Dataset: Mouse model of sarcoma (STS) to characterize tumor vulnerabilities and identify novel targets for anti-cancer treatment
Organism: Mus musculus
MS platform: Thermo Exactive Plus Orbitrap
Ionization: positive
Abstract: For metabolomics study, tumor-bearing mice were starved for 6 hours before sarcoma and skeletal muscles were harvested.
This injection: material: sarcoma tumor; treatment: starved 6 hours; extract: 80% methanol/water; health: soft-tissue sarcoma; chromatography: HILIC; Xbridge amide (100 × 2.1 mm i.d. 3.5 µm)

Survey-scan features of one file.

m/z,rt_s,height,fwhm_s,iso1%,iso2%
336.130,529,2.3e4,6,-,-
156.150,529,2.2e4,14,-,-
262.176,529,2.2e4,6,-,-
194.033,530,3.4e5,8,-,-
134.997,530,4.4e4,20,-,-
232.125,530,4.4e4,7,-,-
180.904,530,4.2e4,7,-,-
146.165,530,3.1e4,12,-,-
145.076,530,3.0e4,25,-,-
177.007,530,3.0e4,21,-,-
118.083,530,2.7e4,20,-,-
170.033,532,3.4e5,8,-,-
222.030,532,1.6e5,7,-,-
144.928,532,1.2e5,4,-,-
158.922,532,4.6e4,7,-,-
216.015,532,2.2e4,6,-,-
162.900,533,2.7e5,6,-,-
78.956,533,2.0e5,5,-,-
196.878,533,1.3e5,5,-,-
298.814,533,1.3e5,5,-,-
387.011,533,8.9e4,5,-,-
247.177,533,6.8e4,5,-,-
152.022,533,5.4e4,7,-,-
298.993,533,5.1e4,5,-,-
233.079,533,4.0e4,7,-,-
274.106,533,2.7e4,5,-,-
250.808,534,4.1e5,7,-,-
231.989,534,3.7e5,25,-,-
232.842,534,3.1e5,5,-,-
176.866,534,2.3e5,12,-,-
316.786,534,2.1e5,5,-,-
276.832,534,1.9e5,5,-,-
415.019,534,1.5e5,4,-,-
306.775,534,1.2e5,5,-,-
279.086,534,1.2e5,7,-,-
252.806,534,1.2e5,6,-,-
314.845,534,1.2e5,6,-,-
376.788,534,1.1e5,5,-,-
252.919,534,1.1e5,5,-,-
176.894,534,1.0e5,7,-,-
